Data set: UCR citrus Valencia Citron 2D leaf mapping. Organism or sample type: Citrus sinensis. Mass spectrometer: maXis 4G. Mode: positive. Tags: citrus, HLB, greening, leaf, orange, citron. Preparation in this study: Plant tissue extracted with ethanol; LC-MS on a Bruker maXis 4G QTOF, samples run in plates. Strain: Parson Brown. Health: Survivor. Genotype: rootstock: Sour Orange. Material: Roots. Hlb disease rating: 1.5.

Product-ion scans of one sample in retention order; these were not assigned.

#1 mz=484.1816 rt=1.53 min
131.0507 50
144.0818 44
145.0273 40
175.0410 42
177.0542 43
178.0594 31
190.0854 416
190.7691 44
191.0860 40
225.1104 30
234.1096 42
262.9217 43
325.1015 30
352.1402 999
352.1982 33
353.1418 269
354.1467 42
397.0256 46
405.0001 34
415.0247 31
423.4670 31
423.9337 42
427.2066 31
434.1506 39
436.2207 34
462.4212 31
482.1660 49
484.1840 534

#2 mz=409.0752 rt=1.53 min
120.9860 109
136.0644 179
137.0446 109
162.0435 507
163.0519 109
171.0302 124
173.0627 121
177.0357 112
177.0553 431
185.0862 89
189.0930 102
199.0371 428
215.1017 93
223.0371 134
233.0248 338
243.0303 89
246.1172 144
271.0472 102
280.0645 102
281.1038 93
329.1236 144
361.0879 128
365.9081 105
367.9575 96
402.7086 96
407.0145 121
407.1927 179
409.0768 999

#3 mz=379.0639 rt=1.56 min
86.0234 12
97.0327 13
119.0508 33
147.0443 241
148.0469 44
149.0522 24
169.0246 41
187.0162 12
203.0551 27
215.0161 19
216.0903 15
218.0839 12
218.1135 12
233.0262 298
234.0340 14
239.0154 12
252.0422 12
258.0763 15
285.0216 34
290.0711 17
326.9741 18
327.0388 12
332.0801 13
337.0536 18
368.1145 12
369.0386 12
377.0811 19
379.0649 999

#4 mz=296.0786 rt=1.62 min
85.0314 46
105.0334 65
110.9758 65
128.9842 31
136.9955 49
137.0219 46
143.0014 34
161.0143 75
163.0382 999
164.0457 66
170.9946 50
179.0210 82
191.0256 43
200.0287 38
203.0243 62
219.0167 108
221.0367 35
237.0220 93
242.0510 39
255.0545 42
264.0599 161
264.1343 38
273.0218 124
273.0632 718
274.0639 41
275.0589 40
282.0705 106
291.0369 67

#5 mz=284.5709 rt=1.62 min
85.0265 95
87.0449 69
107.0480 76
116.9817 74
130.9991 129
142.9980 129
147.0252 81
161.0153 69
163.0393 999
164.0425 148
182.9904 131
189.0207 79
200.9867 143
219.0155 81
222.0674 83
223.0948 91
230.0264 76
234.9614 67
235.0374 74
237.0264 191
239.9414 76
247.0159 72
248.0415 105
264.0415 86
264.0704 155
273.0634 596
274.0724 119
282.0735 141

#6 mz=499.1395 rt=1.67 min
97.0662 28
139.8422 29
160.1226 29
175.9586 30
176.0706 999
177.0723 54
193.0117 29
193.0489 152
209.0414 39
210.0895 34
211.0257 31
220.9710 34
252.0957 43
259.0990 52
269.0036 35
275.0684 43
280.9496 34
290.0940 29
335.8707 30
347.0589 63
347.1027 33
348.1090 33
354.8703 31
355.1066 51
393.0643 59
491.5833 50
497.1888 46
499.1386 307

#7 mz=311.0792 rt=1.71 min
81.0352 28
85.0296 57
91.0544 131
97.0276 29
105.0313 141
143.0020 48
151.0391 31
161.0135 64
177.0044 26
185.0136 31
191.0254 28
193.0515 253
194.0547 51
203.0172 36
206.0323 28
219.0144 39
237.0255 121
251.9907 44
267.0153 60
270.0590 65
273.1072 30
279.0622 999
280.0664 80
285.0301 77
288.0675 103
291.0764 36
297.0733 86
309.0245 38

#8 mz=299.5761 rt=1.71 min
109.0312 66
112.9992 82
143.1138 82
146.9957 157
169.0311 73
175.0464 68
175.9738 86
178.0262 61
191.0059 64
193.0087 77
193.0495 724
201.0051 84
203.0028 71
203.0300 80
219.0240 127
232.0704 66
248.0493 68
264.9733 141
268.9735 98
270.0046 71
270.0606 130
270.1129 66
279.0633 999
280.0622 114
281.0095 75
288.0786 86
291.0081 82
297.0681 298

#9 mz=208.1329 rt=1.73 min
97.1031 23
121.0645 174
122.0655 18
123.0811 26
125.9846 22
127.0405 19
140.9521 26
143.9975 20
148.9496 25
151.0824 15
161.0491 20
162.0107 38
162.0737 31
162.0967 26
165.0139 21
168.0566 22
174.9836 15
176.0189 29
177.0051 37
178.0678 18
182.9676 14
184.0535 24
184.9683 82
189.0553 26
198.0648 334
199.0686 35
206.0816 20
208.1343 999

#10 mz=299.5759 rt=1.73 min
85.0279 60
129.0602 41
133.0286 55
140.9873 59
143.0004 55
171.0331 41
174.9956 40
175.0489 50
178.0266 46
190.0109 37
193.0487 492
194.0516 68
198.9838 36
199.0549 36
200.9784 93
205.9952 36
219.0108 122
220.0224 43
237.0278 73
262.0511 46
267.9671 85
269.9984 38
270.0622 85
276.9309 42
279.0645 999
280.0665 89
288.0688 176
290.9623 59

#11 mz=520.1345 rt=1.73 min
85.0272 36
178.0274 76
185.0087 26
193.0491 999
194.0534 113
195.0576 24
203.0237 27
215.0328 152
219.0161 40
233.0387 27
237.0289 61
239.0349 29
261.0277 26
270.0036 31
270.0582 52
279.0606 41
285.0321 36
293.0479 33
321.0267 33
327.0381 40
331.0981 203
335.0411 42
339.0381 41
355.1006 191
356.1050 70
411.0613 53
501.1664 30
520.1356 923

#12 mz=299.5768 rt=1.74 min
85.0285 74
98.9776 108
117.0715 76
133.0296 54
138.0876 59
145.0231 54
147.0257 84
158.9791 57
163.9835 64
181.0463 64
193.0493 537
200.9959 71
215.0428 64
224.9634 64
227.0362 84
227.9850 76
231.0735 108
234.9916 96
237.0232 84
253.0057 66
268.0626 66
268.8790 59
270.0632 98
279.0649 999
280.0694 219
288.0740 66
289.0003 84
293.0607 71
